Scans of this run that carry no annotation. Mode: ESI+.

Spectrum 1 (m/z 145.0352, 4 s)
M/Z	84.9598	97.0077	104.0088	121.9663	122.0193
I	12.40	5.80	5.13	17.69	100.00

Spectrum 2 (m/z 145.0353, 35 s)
M/Z	72.0811	84.9598	97.0077	104.0087	121.9663	122.0193
I	8.48	10.00	6.85	6.95	12.21	100.00

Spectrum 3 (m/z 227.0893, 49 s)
M/Z	64.9687	105.0531	203.9382	208.9437	209.0789	227.0894
I	4.46	5.21	8.39	7.06	23.03	100.00

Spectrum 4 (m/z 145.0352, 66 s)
M/Z	84.9598	97.0074	104.0088	121.9663	122.0192
I	14.14	5.60	5.10	7.86	100.00

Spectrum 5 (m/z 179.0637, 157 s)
M/Z	58.0657	70.0981	79.9887	119.0488	155.9749	162.0542	164.0406	174.9846	179.0636
I	1.73	1.63	2.17	12.73	11.32	2.58	3.21	7.76	100.00

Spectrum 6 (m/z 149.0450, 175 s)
M/Z	56.0710	71.9297	72.9373	88.0811	89.9399	90.9036	91.0574	99.0028	107.9507	116.9667	121.0286	121.0646	122.0192	125.9609	130.9666	131.9299	149.0451
I	4.85	7.47	8.76	6.53	68.18	10.27	11.78	6.53	63.68	7.19	14.44	9.01	31.78	42.17	100.00	8.12	65.03

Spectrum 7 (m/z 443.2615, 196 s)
M/Z	50.9918	51.9014	70.0653	74.0994	81.9920	86.0967	221.0088	408.3790	443.2611
I	5.40	5.17	6.71	5.27	5.41	11.46	6.29	7.23	100.00

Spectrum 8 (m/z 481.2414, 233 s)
M/Z	84.0866	126.0220	159.1177	161.1327	175.1094	177.1292	227.9956	319.2429	337.2542	338.2561	355.2620	470.4107	481.2403
I	2.04	48.34	3.57	3.05	2.02	2.35	2.19	3.37	3.37	2.36	3.05	2.28	100.00

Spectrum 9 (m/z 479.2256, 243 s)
M/Z	90.0624	117.9524	126.0220	154.0573	213.0734	241.0689	287.7316	319.1155	335.1447	412.6518	461.2147	474.6806	479.2243
I	2.96	2.73	19.79	3.28	3.77	6.15	3.60	14.94	3.46	3.78	21.25	3.36	100.00

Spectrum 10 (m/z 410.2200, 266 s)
M/Z	197.9934	218.8534	229.0753	247.0850	333.1743	351.1836	369.1949	370.1970	387.2029
I	4.90	4.33	43.68	7.59	8.82	10.63	100.00	7.74	6.15

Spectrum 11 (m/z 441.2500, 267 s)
M/Z	202.1995	261.9310	269.1363	323.1464	389.6648	423.2334	441.2436
I	7.12	6.32	25.76	6.95	7.18	11.05	100.00

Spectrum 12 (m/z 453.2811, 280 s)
M/Z	231.0905	243.7775	371.2946	371.3457	453.2836
I	2.22	2.24	2.91	2.26	100.00

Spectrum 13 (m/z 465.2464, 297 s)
M/Z	51.9288	88.0656	158.8502	243.0844	283.1146	304.6869	465.2410
I	5.35	6.65	7.44	39.75	8.72	8.08	100.00

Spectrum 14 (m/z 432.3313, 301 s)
M/Z	140.1758	186.8419	227.1257	263.8758	265.1045
I	18.55	16.87	18.31	19.18	100.00

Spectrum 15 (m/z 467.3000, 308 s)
M/Z	77.9345	184.0735	264.0974	467.3003
I	6.16	35.64	6.12	100.00

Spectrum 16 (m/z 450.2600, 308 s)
M/Z	86.8715	281.1172	308.3848	450.2557
I	4.98	7.20	5.55	100.00

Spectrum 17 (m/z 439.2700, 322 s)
M/Z	57.0040	83.9744	85.0286	99.0807	120.0441	207.1183	300.3272	439.2666
I	4.05	4.17	10.65	4.94	3.92	4.37	4.20	100.00

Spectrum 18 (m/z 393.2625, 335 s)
M/Z	55.0183	55.0547	67.0546	69.0703	79.0544	81.0700	85.0286	91.0543	93.0702	95.0491	95.0856	97.0648	105.0699	107.0854	117.0696	119.0859	121.0652	129.0551	131.0857	133.1010	135.0800	139.1113	143.0852	157.1014	161.0963	161.1320	171.1171	189.1637	203.1431	229.0751	283.2043	301.2160	351.1837	352.1855	375.2531	393.2611
I	5.52	3.64	11.50	13.65	10.45	11.42	3.46	10.33	17.57	4.41	9.34	3.39	11.11	5.56	5.08	11.11	4.83	4.85	8.89	9.53	4.53	10.77	5.36	5.09	4.57	5.01	3.45	4.22	4.26	10.08	5.35	13.84	5.52	8.62	11.76	100.00

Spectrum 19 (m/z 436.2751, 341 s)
M/Z	188.8000	189.9722	204.8241	354.0470	436.2762
I	6.37	8.29	7.01	7.61	100.00

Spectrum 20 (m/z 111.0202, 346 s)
M/Z	70.9421	77.9989	78.9989	87.0041	88.0043	89.0020	97.0096	98.0072
I	14.76	10.43	4.12	39.97	100.00	21.61	29.79	8.58

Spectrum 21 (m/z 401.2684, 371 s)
M/Z	79.0544	81.0699	91.0543	93.0700	95.0855	107.0855	117.0699	119.0856	129.0698	131.0853	133.1009	135.0807	141.0699	143.0857	145.1010	147.1170	157.1018	159.1170	169.1010	171.1171	173.1329	183.1171	185.1322	195.0631	197.1329	199.1482	209.1325	211.1479	213.1634	221.1330	225.1637	267.2101	281.2270	291.2103	309.2208	401.2714
I	14.65	22.03	19.70	22.36	19.51	14.62	41.04	21.34	27.86	24.95	21.58	14.62	16.19	23.99	26.76	14.77	25.78	16.56	25.49	25.10	22.06	28.17	25.22	14.62	23.12	17.44	14.17	19.38	15.04	16.97	20.94	34.86	14.67	41.94	84.47	100.00

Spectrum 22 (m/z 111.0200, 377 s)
M/Z	70.9421	77.9990	78.9991	87.0041	88.0043	89.0020	97.0096	98.0072
I	7.01	7.09	4.72	27.37	100.00	22.80	29.32	6.00

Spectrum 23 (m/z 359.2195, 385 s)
M/Z	84.0432	86.0268	104.0039	105.0700	117.9597	140.9847	146.0734	174.9908	183.0336	185.0098	189.0062	203.0214	215.0222	341.1788	342.1859	359.2237
I	4.66	4.63	4.59	5.88	6.56	7.34	4.71	6.59	6.43	6.46	22.14	6.86	5.60	100.00	5.79	88.72

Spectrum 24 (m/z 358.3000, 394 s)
M/Z	56.9654	131.0004	140.9847	174.9901	185.0106	189.0057	199.0262	201.0054	203.0215	317.2086	318.2122	341.1791
I	9.19	12.29	7.97	15.82	15.03	11.82	4.60	4.57	12.43	100.00	9.20	59.72

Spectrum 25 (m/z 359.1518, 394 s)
M/Z	56.9653	131.0002	140.9847	143.0006	169.0160	170.9951	174.9902	177.0208	183.0325	185.0105	189.0056	199.0268	201.0054	203.0214	223.0266	317.2085	318.2112	341.1787	342.1823	359.1554
I	9.50	18.15	13.09	5.83	6.05	9.64	15.31	7.76	8.15	28.08	23.10	7.28	9.96	13.81	5.33	69.19	23.11	100.00	8.15	25.66

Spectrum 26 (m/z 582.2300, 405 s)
M/Z	146.8885	155.0106	185.9464	203.9561	228.9406	229.9363	241.9724	285.9618	303.9732	315.9748	341.3068	492.5495
I	4.17	16.71	17.50	6.05	6.35	33.18	22.80	100.00	4.94	4.30	6.64	4.18

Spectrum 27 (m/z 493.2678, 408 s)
M/Z	81.0703	98.9842	131.0856	133.1015	155.0105	183.0419	227.1801	269.2260	293.2264	311.2368	339.2896
I	4.50	28.15	4.06	4.61	88.28	100.00	4.40	5.27	15.65	24.71	12.18

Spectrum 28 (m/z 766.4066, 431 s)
M/Z	74.0715	74.8989	88.9974	162.9077	299.1956	386.4071	402.1447	560.6906
I	4.79	4.67	11.93	10.17	100.00	5.97	13.09	7.12

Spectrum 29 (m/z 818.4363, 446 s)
M/Z	62.9822	86.0198	88.0490	88.9978	91.9086	112.1035	167.8769	184.0734	325.2113	396.0668	516.7831	654.0363
I	11.38	4.39	4.59	5.40	6.05	4.90	5.97	50.05	100.00	5.66	7.48	6.29

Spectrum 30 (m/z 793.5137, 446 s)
M/Z	319.1944	320.1995	337.2061	393.2313
I	100.00	6.60	59.38	51.61

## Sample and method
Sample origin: Mus musculus
Mass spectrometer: Q Exactive
Preparation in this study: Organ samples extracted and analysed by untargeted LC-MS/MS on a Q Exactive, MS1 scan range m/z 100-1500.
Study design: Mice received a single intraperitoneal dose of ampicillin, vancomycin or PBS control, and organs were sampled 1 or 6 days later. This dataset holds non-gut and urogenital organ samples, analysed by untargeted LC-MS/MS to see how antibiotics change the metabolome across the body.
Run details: sex: female; material: lung
Dataset: ABX 3D Mouse Plates 22-28
MassIVE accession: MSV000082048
